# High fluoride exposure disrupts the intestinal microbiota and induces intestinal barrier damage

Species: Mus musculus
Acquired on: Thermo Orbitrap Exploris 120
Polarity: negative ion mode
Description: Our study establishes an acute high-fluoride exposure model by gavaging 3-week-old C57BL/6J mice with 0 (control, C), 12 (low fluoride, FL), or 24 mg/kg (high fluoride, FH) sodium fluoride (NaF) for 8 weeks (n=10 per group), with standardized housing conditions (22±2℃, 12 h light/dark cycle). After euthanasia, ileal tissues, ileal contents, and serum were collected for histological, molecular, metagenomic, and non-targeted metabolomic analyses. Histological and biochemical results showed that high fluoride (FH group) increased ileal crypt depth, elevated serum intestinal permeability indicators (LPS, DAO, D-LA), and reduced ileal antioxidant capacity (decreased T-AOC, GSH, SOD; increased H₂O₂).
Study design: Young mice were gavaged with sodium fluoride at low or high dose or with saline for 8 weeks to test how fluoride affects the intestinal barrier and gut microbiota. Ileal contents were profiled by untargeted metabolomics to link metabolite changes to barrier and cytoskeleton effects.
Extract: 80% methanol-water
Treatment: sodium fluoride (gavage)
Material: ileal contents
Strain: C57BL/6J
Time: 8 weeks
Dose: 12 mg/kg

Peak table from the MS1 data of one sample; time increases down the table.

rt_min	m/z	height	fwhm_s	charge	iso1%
7.21	399.183	4.1e5	3	-	-
7.23	299.258	2.4e6	4	1	23
7.24	451.340	6.1e5	12	-	-
7.24	429.194	3.7e5	3	-	-
7.26	256.846	4.7e5	11	-	-
7.26	184.915	3.8e5	10	-	-
7.27	117.928	2.6e6	8	-	-
7.27	100.928	4.6e5	12	-	-
7.28	312.835	3.2e6	26	1	26
7.29	494.257	1.3e6	4	1	30
7.29	310.841	4.4e5	22	-	-
7.30	100.930	1.1e6	5	-	-
7.30	100.926	4.5e5	2	-	-
7.30	195.997	4.4e5	15	-	-
7.30	263.984	3.5e5	7	-	-
7.30	623.499	1.5e6	4	-	-
7.30	113.926	1.4e6	6	-	-
7.30	425.235	1.0e6	6	1	39
7.30	614.491	7.2e5	4	1	48
7.30	430.308	5.3e5	3	1	31
7.30	100.940	3.5e5	5	-	-
7.31	635.415	1.3e6	3	1	37
7.31	572.481	8.0e5	3	1	43
7.31	467.310	7.3e5	4	-	-
7.31	716.594	5.5e5	4	-	-
7.31	584.524	4.9e5	4	1	40
7.31	529.314	4.8e5	3	1	32
7.31	316.947	3.7e5	3	-	-
7.31	574.497	3.6e5	3	-	-
7.31	528.319	3.6e5	4	-	-
7.31	411.220	1.4e6	4	1	28
7.31	215.032	6.6e5	4	-	-
7.31	726.624	5.7e5	3	1	50
7.31	481.352	5.5e5	3	-	-
7.31	533.291	5.1e5	14	-	-
7.31	130.929	3.8e5	6	-	-
7.31	453.266	3.7e5	3	-	-
7.31	598.477	1.7e6	3	1	37
7.31	483.277	1.6e6	13	1	39
7.31	99.926	1.5e6	5	-	-
7.31	165.019	1.4e6	3	1	15
7.31	100.929	1.3e6	5	-	-
7.31	395.335	9.6e5	4	1	20
7.31	102.938	8.9e5	3	-	-
7.31	728.639	8.4e5	3	1	51
7.31	230.053	8.4e5	3	-	-
7.31	187.047	7.9e5	3	-	-
7.31	439.251	7.7e5	8	-	-
7.31	689.521	7.4e5	3	1	43
7.31	476.277	7.3e5	3	1	27
7.31	194.905	6.8e5	3	-	-
7.31	232.931	6.3e5	5	-	-
7.31	588.466	6.2e5	4	1	39
7.31	479.319	5.7e5	5	-	-
7.31	419.329	5.5e5	3	-	-
7.31	84.939	5.5e5	5	-	-
7.31	443.246	4.5e5	3	1	43
7.31	521.493	4.3e5	4	-	-
7.31	696.450	4.3e5	4	-	-
7.31	638.434	4.2e5	3	-	-
7.31	684.614	3.6e5	3	-	-
7.32	594.394	2.7e6	3	1	56
7.32	597.484	2.0e6	4	-	-
7.32	379.157	1.6e6	1	-	-
7.32	128.928	1.3e6	5	-	-
7.32	100.938	1.3e6	6	-	-
7.32	442.165	1.3e6	4	1	33
7.32	890.690	1.0e6	4	1	44
7.32	507.272	9.5e5	10	1	32
7.32	602.445	8.6e5	4	1	46
7.32	574.451	6.2e5	3	-	-
7.32	862.660	6.1e5	4	1	51
7.32	639.494	6.1e5	4	-	-
7.32	916.667	5.9e5	3	1	84
7.32	557.297	5.8e5	3	1	43
7.32	100.939	5.7e5	4	-	-
7.32	248.960	5.6e5	8	-	-
7.32	617.518	5.6e5	3	1	28
7.32	700.605	5.4e5	2	1	64
7.32	479.277	5.2e5	3	1	38
7.32	144.041	3.8e5	3	-	-
7.32	497.289	3.7e5	4	-	-
7.32	327.290	3.5e5	2	-	-
7.32	452.277	8.8e5	6	1	29
7.32	714.507	5.7e5	6	1	57
7.32	718.611	5.4e5	3	1	55
7.32	474.285	4.9e5	5	-	-
7.32	467.300	4.6e5	7	-	-
7.32	616.461	4.2e5	3	1	32
7.32	602.481	3.6e5	4	-	-
7.33	637.430	9.6e5	3	-	-
7.33	187.941	7.8e5	5	-	-
7.33	328.903	7.3e5	5	-	-
7.33	255.232	5.9e5	4	-	-
7.33	100.907	4.8e5	3	-	-
7.33	100.961	4.4e5	2	-	-
7.33	396.890	4.2e5	4	-	-
7.33	454.332	4.0e5	3	-	-
7.33	549.415	3.9e5	3	-	-
7.33	100.937	1.1e6	6	-	-
7.33	416.073	9.0e5	3	-	-
7.33	418.070	6.3e5	4	-	-
7.33	802.561	3.6e5	6	-	-
7.33	762.534	3.5e5	5	-	-
7.34	379.157	1.4e6	1	-	-
7.34	607.420	2.0e6	4	1	39
7.34	624.501	3.9e5	5	-	-
7.34	746.577	3.8e5	4	-	-
7.35	597.392	5.7e5	3	1	46
7.35	257.856	6.0e5	3	1	28
7.35	523.070	3.7e5	5	-	-
7.37	262.911	4.6e5	4	-	-
7.38	260.916	1.2e6	3	-	-
7.38	292.853	5.1e5	4	-	-
7.38	403.163	1.2e6	3	1	23
7.39	551.093	2.3e6	2	1	22
7.39	408.846	1.2e6	3	1	11
7.39	555.085	5.5e5	3	1	27
7.39	761.328	4.0e5	2	1	41
7.39	330.830	1.2e6	3	-	-
7.39	701.019	1.0e6	2	1	28
7.39	699.023	8.4e5	2	1	28
7.39	440.781	7.2e5	6	-	-
7.39	558.772	4.9e5	3	-	-
7.39	556.777	4.7e5	2	-	-
7.39	136.894	4.2e5	4	-	-
7.39	332.826	1.2e6	3	-	-
7.39	296.869	7.6e5	3	-	-
7.39	196.921	6.7e5	4	-	-
7.39	442.779	6.0e5	3	1	26
7.39	130.939	5.1e5	4	-	-
7.39	848.950	5.1e5	2	1	38
7.39	480.756	5.0e5	3	-	-
7.39	334.822	4.8e5	3	-	-
7.39	482.753	3.9e5	2	-	-
7.40	102.933	2.9e6	3	-	-
7.40	638.715	1.9e6	2	1	20
7.40	148.939	1.6e6	3	-	-
7.40	104.929	1.3e6	3	-	-
7.40	636.719	1.3e6	2	1	18
7.40	642.708	6.6e5	2	1	19
7.40	150.934	5.9e5	3	-	-
7.40	298.864	5.6e5	3	-	-
7.40	150.916	4.5e5	3	-	-
7.40	275.940	3.6e5	4	-	-
7.40	595.288	3.6e5	6	-	-
7.40	366.783	1.5e6	3	1	16
7.40	337.861	1.2e6	2	-	-
7.40	90.933	7.8e5	3	-	-
7.40	626.224	7.7e5	4	1	31
7.40	516.709	6.8e5	3	1	25
7.40	189.931	6.3e5	2	-	-
7.40	514.713	5.8e5	3	1	22
7.40	485.792	4.2e5	2	-	-
7.40	496.775	3.9e5	2	-	-
7.40	478.760	3.9e5	3	-	-
7.40	312.864	3.9e5	3	-	-
7.41	322.886	1.7e6	2	-	-
7.41	351.866	8.3e5	4	1	15
7.41	470.816	8.0e5	2	-	-
7.41	472.812	7.3e5	2	-	-
7.41	324.882	6.6e5	2	-	-
7.41	176.859	6.5e5	5	1	23
7.41	339.858	5.0e5	3	-	-
7.41	357.849	3.9e5	4	-	-
7.41	370.775	3.9e5	3	-	-
7.41	174.956	2.1e6	2	-	-
7.41	91.003	1.8e6	5	-	-
7.41	362.874	1.3e6	5	1	26
7.41	323.872	5.8e5	3	-	-
7.42	384.160	2.0e6	2	1	24
7.42	218.853	1.8e6	8	-	-
7.42	486.788	1.4e6	2	1	21
7.42	220.849	7.2e5	5	-	-
7.42	189.851	3.6e5	6	-	-
7.42	174.863	1.6e6	6	-	-
7.42	320.886	4.4e5	3	-	-
7.42	130.936	4.4e5	3	-	-
7.42	833.517	4.1e5	5	-	-
7.42	698.161	4.0e5	3	1	39
7.42	246.886	4.0e5	6	-	-
7.43	438.783	1.4e6	4	1	15
7.43	149.994	5.7e5	38	-	-
7.43	484.789	6.2e5	3	-	-
7.43	364.783	5.3e5	7	1	18
7.43	174.926	5.1e5	5	-	-
7.43	796.533	3.8e5	4	1	49
7.44	571.288	2.7e6	5	1	28
7.44	478.293	5.0e5	6	1	24
7.44	85.946	4.7e5	4	-	-
7.44	121.999	1.5e6	35	-	-
7.44	349.866	5.4e5	4	1	21
7.46	624.223	9.5e5	5	-	-
7.46	403.786	3.6e5	6	1	40
7.46	436.783	6.2e5	6	1	19
7.46	494.788	9.7e5	7	1	21
7.46	512.268	7.3e5	6	1	30
7.46	358.840	3.8e5	6	-	-
7.47	280.824	1.1e6	6	-	-
7.47	466.794	8.4e5	8	-	-
